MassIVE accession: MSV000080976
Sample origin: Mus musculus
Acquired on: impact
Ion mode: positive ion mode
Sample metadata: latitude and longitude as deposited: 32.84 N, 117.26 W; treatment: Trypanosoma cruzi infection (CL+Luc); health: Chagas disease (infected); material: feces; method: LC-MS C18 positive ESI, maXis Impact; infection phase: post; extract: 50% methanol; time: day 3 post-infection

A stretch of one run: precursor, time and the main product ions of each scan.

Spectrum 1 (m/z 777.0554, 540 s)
99.085 (243), 115.081 (182), 117.095 (999), 157.126 (371), 175.136 (666), 179.101 (176), 186.129 (341), 233.178 (443), 313.201 (154), 389.253 (315), 433.242 (250), 447.293 (243), 491.278 (224), 505.338 (258), 549.324 (180), 563.377 (330), 607.368 (238), 621.420 (165), 665.410 (227), 723.455 (236), 737.499 (197), 773.526 (187)

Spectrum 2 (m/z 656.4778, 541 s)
87.050 (159), 89.066 (264), 99.087 (272), 115.080 (235), 117.096 (999), 133.090 (431), 157.127 (185), 166.095 (207), 175.137 (551), 177.117 (318), 233.179 (196), 313.201 (167), 331.217 (165), 389.254 (353), 426.257 (152), 447.296 (459), 481.261 (209), 505.338 (389), 539.302 (245), 563.377 (241), 621.422 (220), 654.092 (161)

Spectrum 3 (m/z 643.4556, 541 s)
87.050 (247), 89.065 (387), 99.085 (307), 115.080 (633), 117.096 (999), 133.091 (689), 157.127 (332), 175.137 (904), 177.116 (487), 233.180 (647), 331.211 (250), 371.237 (234), 389.255 (298), 393.213 (260), 437.242 (347), 447.299 (634), 505.339 (533), 549.360 (281), 563.378 (405), 611.368 (308), 621.419 (277), 641.421 (218)

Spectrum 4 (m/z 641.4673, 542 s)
87.050 (286), 89.065 (360), 99.085 (278), 117.096 (999), 133.090 (730), 144.082 (314), 157.126 (285), 175.137 (699), 177.115 (306), 233.180 (562), 313.200 (245), 331.212 (237), 389.253 (572), 447.292 (760), 462.286 (237), 505.336 (592), 553.317 (268), 563.378 (241), 607.397 (257), 611.364 (303), 621.422 (316), 639.408 (353)

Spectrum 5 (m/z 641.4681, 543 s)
87.050 (238), 99.085 (243), 115.080 (313), 117.096 (999), 133.091 (437), 157.128 (227), 175.137 (554), 177.117 (309), 233.179 (252), 331.211 (195), 389.254 (521), 437.239 (315), 447.297 (445), 448.293 (195), 495.280 (223), 505.336 (418), 553.320 (244), 563.375 (295), 578.362 (179), 611.361 (286), 621.420 (179), 639.406 (240)

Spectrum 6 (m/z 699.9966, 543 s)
99.085 (356), 115.080 (228), 117.096 (999), 133.091 (352), 157.109 (243), 157.125 (277), 175.138 (737), 186.128 (511), 233.179 (436), 313.201 (353), 331.211 (206), 389.253 (686), 447.295 (713), 448.302 (221), 505.336 (579), 506.340 (194), 563.379 (593), 621.420 (484), 679.458 (347), 680.463 (215), 698.117 (538), 698.451 (633)

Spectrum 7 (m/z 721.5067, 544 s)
87.049 (232), 89.065 (443), 99.085 (424), 115.080 (590), 117.096 (999), 133.090 (750), 144.081 (219), 157.127 (424), 166.094 (375), 175.137 (825), 177.116 (418), 233.179 (516), 291.223 (226), 389.251 (174), 437.233 (262), 447.294 (307), 505.330 (222), 539.309 (193), 623.397 (202), 667.420 (187), 697.438 (255), 713.433 (198)

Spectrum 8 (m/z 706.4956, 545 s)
87.049 (215), 89.065 (388), 99.086 (281), 115.080 (357), 117.096 (999), 133.090 (569), 144.082 (342), 151.089 (199), 157.128 (237), 175.137 (685), 177.117 (422), 233.179 (331), 389.249 (179), 407.230 (176), 449.273 (179), 477.304 (177), 551.343 (192), 623.401 (204), 653.408 (170), 667.430 (186), 681.440 (171), 697.433 (191)

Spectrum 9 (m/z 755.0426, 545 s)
87.050 (198), 99.087 (383), 115.081 (312), 117.096 (999), 157.109 (306), 157.126 (495), 175.136 (925), 186.127 (468), 233.178 (378), 389.221 (248), 389.257 (391), 447.292 (377), 505.299 (190), 505.338 (293), 563.342 (247), 621.393 (245), 679.420 (240), 737.474 (245), 751.522 (226), 752.157 (273), 752.491 (416), 752.827 (299)

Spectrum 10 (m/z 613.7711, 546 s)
87.050 (374), 115.080 (345), 117.096 (999), 133.091 (553), 175.137 (693), 233.179 (340), 285.016 (449), 313.200 (387), 331.211 (315), 349.187 (414), 355.071 (932), 356.075 (297), 389.252 (716), 407.229 (314), 447.293 (779), 448.298 (292), 505.332 (541), 523.308 (331), 563.369 (522), 581.349 (451), 611.390 (331), 611.891 (293)

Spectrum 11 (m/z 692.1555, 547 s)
87.049 (237), 89.066 (271), 99.086 (393), 108.093 (210), 115.081 (527), 117.096 (999), 133.091 (907), 157.128 (301), 175.138 (844), 177.118 (475), 233.178 (350), 389.252 (293), 391.233 (268), 447.294 (281), 505.335 (210), 537.327 (194), 563.380 (204), 565.356 (186), 621.417 (189), 667.422 (183), 681.451 (238), 689.109 (180)

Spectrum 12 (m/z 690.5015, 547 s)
87.051 (361), 89.066 (419), 99.086 (418), 115.080 (467), 117.096 (999), 133.090 (667), 157.127 (383), 175.138 (691), 177.116 (419), 233.178 (380), 347.203 (194), 349.187 (206), 389.253 (257), 393.212 (211), 419.263 (194), 447.291 (330), 505.335 (255), 639.398 (243), 667.423 (252), 688.112 (233), 688.444 (267), 688.778 (324)

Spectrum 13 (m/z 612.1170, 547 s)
87.051 (288), 89.066 (288), 99.086 (237), 117.096 (999), 133.090 (340), 175.138 (541), 177.115 (293), 233.178 (429), 313.201 (302), 331.212 (314), 349.185 (351), 355.070 (370), 389.250 (619), 447.291 (747), 476.293 (232), 505.333 (599), 523.312 (282), 563.378 (383), 581.350 (266), 609.350 (221), 610.067 (355), 610.389 (224)

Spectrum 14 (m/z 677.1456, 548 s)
87.050 (314), 89.065 (362), 99.086 (412), 115.080 (551), 117.096 (999), 133.091 (665), 144.080 (218), 157.126 (449), 175.138 (748), 177.116 (360), 233.179 (363), 349.185 (212), 377.217 (180), 391.230 (182), 447.284 (229), 505.333 (310), 535.344 (196), 625.373 (200), 637.414 (247), 653.415 (195), 674.111 (189), 674.446 (249)

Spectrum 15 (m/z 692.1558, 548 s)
87.051 (255), 89.065 (260), 99.085 (386), 115.081 (467), 117.096 (999), 133.090 (612), 157.127 (480), 166.092 (186), 175.137 (929), 177.116 (428), 233.177 (266), 389.255 (306), 447.295 (355), 449.273 (201), 505.336 (301), 507.318 (185), 549.357 (185), 563.377 (292), 621.415 (218), 623.402 (189), 681.439 (185), 688.789 (232)

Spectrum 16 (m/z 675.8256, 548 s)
87.051 (251), 89.066 (274), 99.085 (313), 115.080 (226), 117.096 (999), 133.091 (786), 157.127 (400), 175.137 (909), 177.116 (443), 233.178 (432), 283.177 (201), 389.247 (262), 391.229 (203), 393.209 (208), 405.247 (302), 419.264 (233), 447.291 (204), 535.346 (264), 565.359 (214), 579.377 (238), 625.375 (228), 653.413 (255)

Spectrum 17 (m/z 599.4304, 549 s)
89.066 (252), 115.081 (286), 117.097 (999), 133.090 (401), 144.081 (304), 157.127 (327), 175.137 (721), 233.176 (363), 305.162 (360), 313.204 (423), 363.201 (539), 371.242 (339), 389.253 (897), 421.245 (414), 425.269 (306), 447.293 (721), 454.286 (300), 483.309 (310), 505.332 (671), 506.342 (252), 563.381 (411), 595.364 (460)

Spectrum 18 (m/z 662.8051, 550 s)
87.050 (294), 89.065 (389), 99.086 (362), 108.092 (276), 115.081 (334), 117.096 (999), 133.091 (615), 144.082 (216), 157.127 (310), 175.137 (740), 177.116 (402), 233.177 (440), 255.164 (213), 389.251 (300), 419.262 (217), 447.289 (286), 563.373 (238), 595.370 (295), 609.380 (226), 639.393 (244), 659.430 (232), 659.764 (249)

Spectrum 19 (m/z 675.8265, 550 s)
89.065 (327), 99.085 (339), 115.080 (420), 117.096 (999), 133.091 (597), 157.127 (398), 175.136 (583), 177.118 (345), 233.180 (338), 389.252 (247), 405.254 (163), 433.277 (175), 447.295 (369), 491.323 (172), 505.331 (176), 549.358 (175), 563.380 (260), 607.401 (167), 621.416 (159), 655.391 (169), 673.437 (250), 674.106 (265)

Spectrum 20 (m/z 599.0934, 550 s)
87.049 (333), 115.080 (330), 117.096 (999), 157.128 (329), 175.137 (698), 233.177 (254), 305.161 (318), 313.201 (305), 331.210 (282), 363.204 (389), 371.244 (378), 389.252 (602), 421.243 (309), 425.264 (352), 447.297 (831), 479.286 (339), 505.335 (626), 512.325 (261), 563.380 (500), 595.371 (399), 595.721 (394), 596.383 (273)

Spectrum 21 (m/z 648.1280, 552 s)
89.066 (337), 99.085 (366), 115.080 (354), 117.096 (999), 133.090 (788), 157.128 (376), 175.137 (774), 177.116 (242), 233.177 (418), 313.203 (315), 333.192 (247), 389.252 (369), 407.188 (267), 447.292 (450), 505.339 (243), 507.321 (266), 563.378 (215), 579.372 (243), 637.417 (231), 644.754 (246), 645.088 (294), 645.422 (245)

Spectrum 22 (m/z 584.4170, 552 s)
117.096 (999), 157.110 (365), 175.137 (619), 184.894 (342), 233.176 (568), 299.142 (959), 301.156 (599), 313.199 (394), 331.210 (369), 389.256 (639), 403.253 (387), 429.284 (365), 435.261 (327), 447.293 (651), 448.296 (312), 461.298 (350), 490.315 (406), 493.303 (381), 505.334 (480), 519.334 (318), 563.376 (383), 582.373 (374)

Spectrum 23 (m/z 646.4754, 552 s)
87.049 (275), 89.066 (343), 99.086 (344), 115.080 (457), 117.096 (999), 133.090 (606), 157.128 (331), 175.137 (560), 177.116 (215), 233.179 (428), 361.221 (252), 389.253 (325), 393.215 (220), 407.224 (235), 447.295 (302), 463.289 (218), 505.335 (214), 535.346 (291), 563.380 (251), 565.354 (278), 623.400 (224), 644.759 (299)

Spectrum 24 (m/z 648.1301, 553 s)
87.049 (323), 89.065 (407), 99.085 (416), 115.080 (353), 117.096 (999), 133.091 (532), 144.083 (181), 157.126 (385), 175.138 (517), 177.117 (331), 233.178 (266), 389.252 (262), 447.293 (268), 477.300 (168), 505.335 (313), 507.314 (192), 521.337 (162), 563.372 (262), 593.386 (163), 623.396 (159), 637.414 (202), 645.083 (190)

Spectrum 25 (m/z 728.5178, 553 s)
87.049 (240), 99.085 (385), 115.080 (272), 117.096 (999), 133.091 (295), 157.108 (464), 157.126 (434), 175.137 (855), 177.119 (225), 186.129 (429), 233.179 (425), 313.202 (249), 331.211 (354), 389.252 (670), 447.295 (962), 448.299 (228), 505.335 (747), 506.338 (306), 563.380 (737), 564.383 (256), 621.421 (621), 679.458 (539)

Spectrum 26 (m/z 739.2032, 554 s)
87.048 (215), 89.065 (233), 99.087 (408), 115.081 (402), 117.096 (999), 133.090 (560), 144.082 (171), 157.127 (272), 175.137 (696), 177.114 (307), 233.181 (300), 393.210 (158), 493.296 (161), 681.443 (163), 699.476 (182), 699.986 (180), 725.466 (215), 735.484 (560), 735.992 (924), 736.490 (621), 736.988 (256), 737.488 (200)

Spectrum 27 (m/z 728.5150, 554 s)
87.050 (277), 99.086 (388), 117.096 (999), 133.091 (362), 157.108 (281), 157.127 (349), 175.138 (598), 177.117 (194), 186.128 (378), 233.177 (414), 313.199 (229), 331.212 (359), 389.254 (847), 447.294 (927), 448.300 (243), 505.335 (894), 506.338 (199), 563.378 (630), 564.382 (188), 621.423 (553), 622.420 (190), 679.459 (545)

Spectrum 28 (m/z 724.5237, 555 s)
87.050 (160), 99.085 (394), 108.091 (237), 115.080 (315), 117.096 (999), 133.090 (411), 144.083 (145), 151.090 (162), 157.127 (418), 175.137 (822), 177.118 (283), 186.128 (209), 233.177 (447), 313.202 (220), 331.212 (243), 371.240 (170), 389.250 (495), 447.294 (542), 505.337 (537), 563.376 (384), 621.419 (321), 679.462 (283)

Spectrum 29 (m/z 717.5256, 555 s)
87.050 (285), 99.085 (399), 108.091 (251), 115.081 (577), 117.096 (999), 133.090 (380), 157.126 (501), 175.137 (901), 177.116 (285), 233.179 (439), 331.212 (181), 389.253 (384), 447.291 (512), 505.336 (346), 563.371 (376), 564.383 (206), 621.421 (382), 664.107 (259), 679.456 (298), 713.802 (233), 714.138 (300), 714.473 (275)

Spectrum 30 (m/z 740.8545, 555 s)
87.049 (415), 89.065 (174), 99.085 (404), 115.079 (388), 117.095 (999), 133.091 (470), 144.082 (187), 157.127 (452), 159.143 (147), 166.094 (222), 175.137 (602), 177.117 (500), 233.178 (294), 375.240 (150), 447.289 (201), 505.329 (197), 549.351 (149), 637.412 (159), 681.444 (143), 683.460 (206), 737.481 (343), 737.805 (191)

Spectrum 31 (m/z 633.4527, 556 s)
87.050 (398), 89.065 (393), 99.087 (393), 115.081 (304), 117.096 (999), 133.091 (478), 157.126 (336), 175.137 (586), 177.118 (352), 233.179 (349), 313.201 (295), 331.212 (228), 349.188 (368), 389.254 (795), 407.226 (302), 447.293 (581), 505.334 (544), 523.312 (241), 563.378 (429), 581.351 (328), 621.420 (383), 631.905 (278)

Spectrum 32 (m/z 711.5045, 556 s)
87.051 (202), 89.065 (317), 99.086 (505), 115.080 (312), 117.096 (999), 133.092 (695), 144.082 (245), 157.126 (478), 175.137 (817), 177.116 (445), 233.179 (293), 447.277 (268), 579.371 (232), 595.367 (232), 609.379 (205), 623.404 (224), 651.428 (204), 681.439 (262), 683.423 (222), 697.437 (259), 708.135 (262), 709.472 (207)

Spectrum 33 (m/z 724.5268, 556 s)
87.049 (269), 89.065 (241), 99.085 (340), 115.080 (340), 117.096 (999), 133.091 (390), 157.127 (440), 175.137 (806), 177.116 (265), 186.129 (213), 233.179 (453), 291.223 (141), 331.211 (326), 371.246 (157), 389.252 (413), 447.297 (537), 448.295 (197), 505.335 (443), 563.376 (328), 621.422 (300), 622.411 (143), 679.461 (207)

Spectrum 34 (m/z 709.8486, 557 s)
87.049 (317), 89.065 (235), 99.086 (515), 115.080 (383), 117.096 (999), 133.091 (707), 144.082 (358), 157.128 (374), 166.095 (232), 175.137 (665), 177.116 (425), 233.179 (387), 447.283 (206), 461.293 (215), 463.293 (206), 505.332 (235), 623.410 (209), 667.420 (210), 695.454 (221), 707.455 (464), 707.789 (396), 708.130 (293)

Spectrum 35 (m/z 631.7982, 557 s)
87.051 (250), 89.065 (309), 99.086 (202), 115.082 (190), 117.096 (999), 133.091 (347), 157.127 (225), 175.138 (513), 177.117 (248), 233.180 (442), 313.202 (203), 331.211 (187), 349.183 (297), 389.252 (573), 418.258 (215), 447.295 (938), 505.334 (608), 563.376 (517), 621.419 (351), 629.415 (215), 629.748 (405), 630.083 (326)

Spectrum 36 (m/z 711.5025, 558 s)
87.049 (296), 89.065 (242), 99.086 (450), 108.092 (165), 115.079 (369), 117.096 (999), 133.091 (609), 157.127 (471), 166.095 (169), 175.138 (608), 177.117 (394), 233.179 (291), 405.246 (179), 419.265 (199), 505.332 (198), 521.327 (162), 535.341 (176), 579.371 (180), 667.429 (187), 669.407 (179), 695.458 (164), 708.466 (203)

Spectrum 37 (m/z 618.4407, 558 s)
81.037 (184), 87.049 (212), 99.086 (387), 115.080 (322), 117.095 (999), 133.091 (419), 157.126 (235), 175.138 (738), 177.116 (203), 233.180 (422), 305.159 (279), 313.201 (281), 331.213 (246), 371.246 (185), 389.253 (534), 421.240 (211), 447.297 (692), 448.290 (205), 491.328 (194), 505.337 (535), 563.375 (341), 595.370 (362)

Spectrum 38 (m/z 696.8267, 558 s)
87.050 (391), 89.065 (534), 99.085 (531), 115.081 (379), 117.096 (999), 133.091 (917), 157.128 (548), 175.137 (845), 177.115 (580), 233.178 (495), 377.220 (310), 435.258 (283), 447.288 (283), 449.271 (283), 505.330 (286), 521.333 (269), 535.343 (266), 565.362 (294), 595.367 (287), 637.410 (260), 681.441 (281), 693.793 (453)

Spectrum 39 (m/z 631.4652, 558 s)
99.086 (298), 115.080 (394), 117.096 (910), 133.090 (389), 157.108 (238), 175.136 (566), 177.116 (212), 233.177 (315), 313.198 (263), 331.215 (256), 349.186 (387), 355.072 (232), 389.251 (571), 418.257 (212), 447.293 (753), 505.335 (663), 534.342 (230), 563.369 (413), 581.350 (282), 621.413 (366), 629.412 (999), 629.743 (752)

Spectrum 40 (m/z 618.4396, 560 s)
99.086 (219), 117.096 (999), 133.091 (420), 157.108 (247), 175.138 (590), 233.177 (248), 305.161 (265), 313.201 (304), 331.211 (336), 363.203 (247), 371.242 (235), 389.255 (568), 425.263 (221), 447.293 (850), 454.287 (243), 479.281 (226), 483.308 (225), 505.337 (541), 563.379 (386), 595.368 (362), 615.070 (255), 615.407 (225)

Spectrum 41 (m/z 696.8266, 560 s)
87.049 (345), 89.065 (343), 99.085 (519), 115.079 (317), 117.096 (999), 133.091 (703), 144.082 (252), 157.127 (570), 175.137 (566), 177.115 (437), 233.177 (395), 433.276 (235), 447.291 (392), 477.308 (170), 505.329 (290), 535.351 (225), 563.380 (272), 595.365 (170), 651.428 (216), 679.462 (195), 683.425 (195), 693.451 (220)

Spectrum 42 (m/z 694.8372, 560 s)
87.050 (264), 89.065 (427), 99.085 (392), 115.081 (432), 117.096 (999), 133.090 (825), 157.127 (519), 166.094 (252), 175.136 (948), 177.117 (300), 233.179 (432), 389.253 (280), 447.293 (408), 491.308 (211), 505.330 (246), 563.370 (274), 579.375 (248), 621.423 (219), 679.455 (237), 681.443 (187), 692.788 (326), 693.123 (262)

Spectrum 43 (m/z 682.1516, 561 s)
87.049 (387), 89.065 (419), 99.086 (394), 108.091 (264), 115.079 (455), 117.096 (999), 133.091 (651), 157.127 (422), 175.136 (493), 177.117 (454), 233.178 (278), 389.253 (272), 391.238 (269), 447.291 (284), 505.336 (210), 507.319 (229), 563.378 (211), 565.358 (233), 637.414 (229), 651.428 (227), 678.783 (240), 679.449 (337)

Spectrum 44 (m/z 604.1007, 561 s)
87.050 (274), 99.085 (268), 117.096 (999), 133.090 (393), 157.107 (267), 157.128 (256), 175.137 (577), 233.178 (270), 313.200 (374), 319.175 (285), 331.211 (240), 377.220 (323), 389.254 (741), 432.271 (248), 435.260 (309), 447.293 (796), 461.295 (233), 490.314 (249), 493.299 (305), 505.336 (587), 551.343 (346), 563.377 (456)

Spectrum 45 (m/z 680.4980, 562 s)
87.049 (285), 99.086 (389), 115.080 (422), 117.096 (999), 133.090 (639), 144.081 (233), 157.127 (392), 175.138 (644), 177.115 (248), 233.177 (310), 389.256 (246), 419.259 (197), 447.291 (281), 505.332 (215), 549.354 (206), 563.380 (240), 621.422 (192), 623.399 (181), 667.422 (181), 677.411 (196), 678.104 (261), 678.442 (229)

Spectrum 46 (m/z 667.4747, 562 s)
87.049 (395), 89.065 (363), 99.085 (358), 115.080 (273), 117.096 (999), 133.090 (565), 157.127 (388), 175.137 (789), 177.118 (374), 233.179 (280), 363.200 (222), 377.214 (252), 389.256 (323), 391.230 (273), 405.249 (225), 435.257 (225), 447.293 (358), 521.329 (247), 579.374 (267), 664.103 (237), 664.435 (363), 664.771 (249)

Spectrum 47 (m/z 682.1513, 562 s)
89.066 (325), 99.085 (298), 115.080 (278), 117.096 (999), 133.091 (509), 144.083 (205), 157.127 (354), 175.137 (559), 177.117 (362), 233.179 (307), 389.251 (353), 437.243 (199), 447.295 (461), 491.317 (246), 495.283 (195), 505.335 (383), 549.358 (207), 563.378 (294), 611.365 (198), 621.420 (255), 669.406 (238), 679.460 (287)

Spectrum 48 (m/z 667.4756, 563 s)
87.050 (422), 89.066 (218), 99.085 (558), 115.081 (363), 117.096 (999), 133.091 (750), 157.127 (465), 175.137 (598), 177.117 (508), 233.177 (432), 377.218 (216), 389.254 (257), 391.237 (207), 405.246 (192), 419.265 (229), 447.292 (261), 505.333 (345), 535.341 (224), 563.376 (196), 579.369 (248), 595.371 (226), 664.438 (248)

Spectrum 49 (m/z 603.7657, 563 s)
87.050 (254), 89.065 (262), 115.080 (459), 117.095 (999), 133.090 (329), 157.109 (269), 175.138 (685), 233.178 (268), 313.201 (245), 331.215 (315), 371.245 (284), 389.252 (897), 435.257 (441), 447.295 (642), 461.293 (302), 505.339 (754), 548.351 (242), 551.342 (365), 563.370 (350), 600.396 (654), 600.727 (765), 601.068 (286)

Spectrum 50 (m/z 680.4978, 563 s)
87.049 (341), 99.087 (424), 115.079 (284), 117.096 (999), 133.091 (568), 157.126 (441), 175.137 (879), 177.118 (374), 233.179 (464), 389.253 (517), 437.234 (400), 447.295 (550), 505.339 (581), 549.347 (297), 563.378 (416), 607.400 (287), 611.364 (318), 621.418 (405), 669.403 (349), 678.109 (697), 678.443 (821), 678.774 (694)

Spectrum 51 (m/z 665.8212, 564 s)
87.049 (631), 89.065 (312), 99.086 (527), 115.080 (397), 117.096 (999), 133.090 (740), 157.127 (533), 175.138 (959), 177.116 (339), 233.176 (327), 389.252 (287), 393.214 (227), 447.294 (418), 491.320 (244), 505.334 (448), 563.374 (217), 593.391 (215), 621.423 (212), 623.399 (208), 663.433 (351), 663.769 (277), 664.106 (447)

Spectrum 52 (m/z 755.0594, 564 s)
87.049 (204), 99.084 (238), 115.080 (281), 117.096 (999), 133.091 (215), 157.109 (286), 157.127 (372), 175.138 (703), 186.128 (286), 233.179 (450), 313.202 (171), 331.212 (218), 389.253 (410), 447.295 (606), 448.299 (163), 505.336 (456), 563.378 (425), 621.418 (354), 679.461 (327), 680.466 (174), 698.462 (190), 737.505 (248)

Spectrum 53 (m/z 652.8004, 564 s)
87.049 (358), 89.065 (271), 99.085 (497), 115.080 (324), 117.096 (999), 133.090 (643), 157.127 (322), 175.138 (882), 177.117 (484), 233.178 (386), 389.254 (341), 391.232 (214), 419.263 (261), 447.292 (307), 463.288 (226), 477.304 (378), 505.331 (225), 535.345 (216), 563.376 (292), 637.417 (258), 649.427 (284), 649.769 (230)

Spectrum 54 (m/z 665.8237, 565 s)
87.049 (226), 99.085 (270), 115.080 (294), 117.096 (999), 133.091 (380), 157.127 (408), 175.137 (724), 177.117 (236), 233.179 (366), 291.216 (190), 371.242 (201), 389.252 (487), 393.213 (346), 411.256 (286), 447.294 (432), 498.309 (205), 505.334 (439), 563.376 (369), 621.418 (286), 663.434 (424), 663.769 (471), 664.104 (304)

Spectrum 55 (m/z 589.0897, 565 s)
89.066 (368), 117.096 (926), 133.091 (373), 157.128 (376), 175.138 (566), 186.128 (410), 255.155 (315), 313.197 (282), 331.213 (332), 371.247 (418), 389.252 (935), 391.231 (384), 447.297 (894), 505.335 (815), 506.337 (336), 507.311 (331), 563.372 (390), 564.378 (347), 565.364 (286), 585.719 (479), 586.054 (363), 587.554 (999)

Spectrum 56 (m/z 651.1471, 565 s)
87.049 (367), 89.065 (217), 99.086 (294), 115.080 (278), 117.096 (999), 133.091 (507), 157.127 (309), 175.137 (627), 177.118 (235), 233.178 (260), 371.248 (227), 389.248 (385), 407.231 (197), 447.293 (482), 477.303 (230), 505.333 (305), 507.316 (197), 535.342 (218), 563.376 (318), 621.418 (259), 648.755 (262), 649.426 (376)

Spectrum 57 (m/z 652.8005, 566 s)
87.050 (280), 89.064 (204), 99.086 (325), 115.080 (418), 117.096 (999), 133.091 (539), 157.127 (366), 175.137 (546), 177.118 (265), 233.179 (321), 349.186 (296), 389.251 (495), 407.226 (165), 447.295 (552), 448.299 (165), 476.300 (212), 505.336 (425), 549.361 (171), 563.377 (395), 621.415 (320), 639.386 (169), 649.425 (228)

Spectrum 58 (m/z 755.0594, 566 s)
99.086 (261), 108.091 (203), 115.081 (293), 117.095 (999), 133.091 (226), 157.109 (253), 157.127 (331), 175.137 (819), 186.128 (328), 233.179 (588), 313.203 (260), 331.214 (294), 371.242 (193), 389.253 (557), 390.259 (174), 447.294 (705), 505.338 (604), 506.336 (193), 563.376 (469), 621.418 (545), 679.462 (496), 737.503 (286)

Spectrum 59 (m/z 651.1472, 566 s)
87.049 (409), 89.066 (295), 99.086 (457), 115.081 (320), 117.097 (999), 133.091 (570), 157.126 (354), 175.137 (930), 177.119 (262), 233.178 (464), 331.211 (248), 389.254 (444), 447.295 (645), 505.334 (565), 523.307 (261), 563.375 (425), 581.350 (248), 621.415 (400), 639.395 (419), 648.756 (481), 649.092 (619), 649.427 (448)

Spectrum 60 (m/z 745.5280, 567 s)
87.049 (287), 89.065 (350), 99.086 (329), 108.092 (178), 115.080 (577), 117.096 (999), 133.091 (539), 144.081 (229), 157.127 (436), 175.137 (609), 177.116 (311), 186.130 (175), 233.178 (442), 389.254 (339), 447.294 (403), 505.336 (399), 563.378 (242), 621.421 (246), 679.460 (220), 697.434 (171), 737.498 (191), 742.488 (177)

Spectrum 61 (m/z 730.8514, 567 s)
87.049 (306), 89.065 (250), 99.085 (447), 108.091 (164), 115.080 (319), 117.096 (999), 133.090 (509), 157.127 (409), 175.137 (578), 177.117 (423), 233.178 (382), 419.264 (147), 435.258 (186), 579.376 (162), 593.388 (172), 651.425 (151), 681.437 (180), 695.460 (159), 711.454 (190), 727.480 (421), 727.817 (231), 728.494 (227)

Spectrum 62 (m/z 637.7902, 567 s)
87.050 (476), 89.065 (403), 99.086 (445), 115.081 (403), 117.095 (999), 133.091 (523), 157.127 (372), 175.136 (841), 177.117 (342), 233.179 (335), 313.202 (267), 389.252 (602), 421.239 (273), 447.296 (550), 505.335 (388), 537.329 (306), 563.377 (473), 595.374 (301), 621.418 (400), 635.413 (988), 635.662 (723), 635.916 (439)

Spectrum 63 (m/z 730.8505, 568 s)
87.049 (403), 89.065 (388), 99.086 (379), 115.079 (365), 117.096 (999), 133.090 (625), 144.082 (214), 157.128 (622), 175.137 (726), 177.117 (438), 233.178 (355), 393.212 (224), 463.293 (202), 477.307 (224), 637.411 (221), 653.412 (201), 681.441 (218), 697.439 (237), 709.468 (209), 727.473 (382), 727.812 (329), 728.488 (274)
